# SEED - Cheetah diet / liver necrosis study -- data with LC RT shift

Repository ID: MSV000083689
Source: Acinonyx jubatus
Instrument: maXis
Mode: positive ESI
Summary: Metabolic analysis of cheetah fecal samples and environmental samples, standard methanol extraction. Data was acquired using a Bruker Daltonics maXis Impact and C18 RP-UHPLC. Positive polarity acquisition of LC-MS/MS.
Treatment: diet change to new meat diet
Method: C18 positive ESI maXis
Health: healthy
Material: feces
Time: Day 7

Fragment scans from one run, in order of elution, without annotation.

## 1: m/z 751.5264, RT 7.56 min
peaks <- data.frame(MZ = c(590.421, 591.424, 608.433, 592.432, 609.435, 715.501, 610.444, 626.440, 593.439, 716.510),
  relInt = c(100, 45, 27, 18, 12, 10, 7, 7, 6, 4))

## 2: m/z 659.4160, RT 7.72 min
peaks <- data.frame(MZ = c(355.264, 251.128, 209.116, 356.265, 252.130, 245.153, 227.143, 213.163, 337.245, 128.952, 95.050, 247.175),
  relInt = c(100, 88, 54, 35, 9, 9, 8, 6, 6, 6, 6, 6))

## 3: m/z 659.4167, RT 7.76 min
peaks <- data.frame(MZ = c(355.263, 589.357, 209.116, 590.364, 356.266, 476.274, 251.127, 534.306, 462.257, 335.196, 605.349, 435.240, 299.231, 357.280, 355.225, 591.381),
  relInt = c(100, 96, 46, 41, 27, 24, 22, 20, 19, 18, 15, 14, 13, 11, 11, 11))

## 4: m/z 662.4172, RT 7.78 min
peaks <- data.frame(MZ = c(662.421, 589.357, 476.277, 590.358, 462.261, 477.282, 222.109, 548.329, 377.207, 534.314, 363.194, 277.154, 335.194, 605.348, 591.361, 633.415, 543.351, 478.245, 353.198, 430.267, 349.205, 449.277, 549.339),
  relInt = c(100, 42, 15, 13, 6, 5, 4, 4, 4, 3, 3, 3, 3, 3, 3, 3, 2, 2, 2, 2, 2, 2, 2))

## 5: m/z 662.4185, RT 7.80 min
peaks <- data.frame(MZ = c(662.417, 589.359, 476.274, 590.362, 462.256, 548.334, 335.192, 477.278, 222.111, 534.315, 605.357, 449.261, 591.362, 430.266, 435.236, 633.424, 363.186, 377.200, 543.351, 263.144, 349.213, 535.317, 277.150, 549.335, 589.265, 154.081, 492.266, 463.268),
  relInt = c(100, 50, 30, 16, 12, 8, 7, 6, 6, 5, 5, 4, 4, 4, 3, 3, 3, 3, 3, 3, 3, 3, 2, 2, 2, 2, 2, 2))

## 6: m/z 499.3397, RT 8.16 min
peaks <- data.frame(MZ = c(499.339, 481.334, 123.044),
  relInt = c(100, 2, 2))

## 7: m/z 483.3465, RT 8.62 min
peaks <- data.frame(MZ = c(483.343, 184.888, 123.043, 244.850, 125.061, 481.283, 111.079),
  relInt = c(100, 10, 6, 6, 6, 5, 5))

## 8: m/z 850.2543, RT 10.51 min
peaks <- data.frame(MZ = c(355.070, 371.104, 356.074, 359.026, 429.088, 223.063, 299.063, 281.050, 285.009, 360.028, 430.089, 300.060, 372.101, 341.016, 357.068, 342.020, 355.025, 237.111, 358.068, 297.080, 373.094, 374.086, 225.042, 445.112, 149.043, 415.034, 268.998, 301.053),
  relInt = c(100, 41, 40, 37, 33, 22, 18, 15, 14, 13, 12, 11, 9, 9, 9, 9, 8, 8, 8, 7, 7, 6, 6, 6, 5, 5, 5, 5))

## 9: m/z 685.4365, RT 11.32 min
peaks <- data.frame(MZ = c(685.437),
  relInt = c(100))

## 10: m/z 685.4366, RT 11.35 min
peaks <- data.frame(MZ = c(685.436),
  relInt = c(100))

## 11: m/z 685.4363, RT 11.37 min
peaks <- data.frame(MZ = c(685.436),
  relInt = c(100))

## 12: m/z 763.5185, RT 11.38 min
peaks <- data.frame(MZ = c(101.070, 158.964, 226.953, 216.918, 181.085, 218.920, 252.874, 267.119),
  relInt = c(100, 20, 18, 5, 5, 4, 4, 4))

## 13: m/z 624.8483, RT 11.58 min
peaks <- data.frame(MZ = c(622.028, 623.029, 540.004, 158.962, 226.953, 477.986, 216.924, 393.964, 455.988),
  relInt = c(100, 22, 11, 7, 6, 4, 4, 3, 3))

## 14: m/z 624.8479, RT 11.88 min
peaks <- data.frame(MZ = c(622.029, 623.031, 540.004, 158.964, 226.950, 216.921, 393.970, 90.977, 477.990, 475.994, 621.417),
  relInt = c(100, 18, 13, 9, 7, 7, 6, 4, 3, 3, 3))

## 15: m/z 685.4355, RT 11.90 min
peaks <- data.frame(MZ = c(685.436, 226.950, 216.923, 90.976, 158.963, 683.369, 137.057, 683.437, 123.037, 218.919, 683.634, 243.945, 239.095, 237.110),
  relInt = c(100, 12, 9, 7, 7, 6, 6, 5, 4, 4, 4, 4, 3, 3))

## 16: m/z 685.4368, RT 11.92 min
peaks <- data.frame(MZ = c(685.436, 158.963, 216.918, 226.952, 683.434, 123.042, 191.028, 193.084, 90.975, 279.113, 311.135, 197.080, 195.098, 189.048, 315.194, 323.142, 103.014, 343.017),
  relInt = c(100, 20, 12, 7, 6, 6, 5, 5, 4, 4, 4, 4, 3, 3, 3, 3, 3, 3))

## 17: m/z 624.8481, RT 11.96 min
peaks <- data.frame(MZ = c(622.029, 623.035, 216.921, 540.004, 226.950, 158.964, 393.968, 90.976, 477.993, 558.015, 621.420, 475.990, 218.918, 251.127),
  relInt = c(100, 17, 14, 13, 10, 7, 6, 5, 5, 4, 4, 4, 3, 3))

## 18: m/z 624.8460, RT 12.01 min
peaks <- data.frame(MZ = c(622.028, 623.033, 540.005, 226.950, 158.964, 216.921, 90.977, 393.968),
  relInt = c(100, 14, 11, 9, 8, 7, 6, 4))

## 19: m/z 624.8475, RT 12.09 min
peaks <- data.frame(MZ = c(622.029, 623.031, 226.951, 540.006, 216.923, 158.963, 558.016, 477.988),
  relInt = c(100, 20, 11, 11, 7, 6, 4, 4))

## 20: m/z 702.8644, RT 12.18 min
peaks <- data.frame(MZ = c(226.951, 158.963, 362.925, 90.977, 227.955, 430.916, 294.936),
  relInt = c(100, 28, 14, 7, 6, 4, 4))
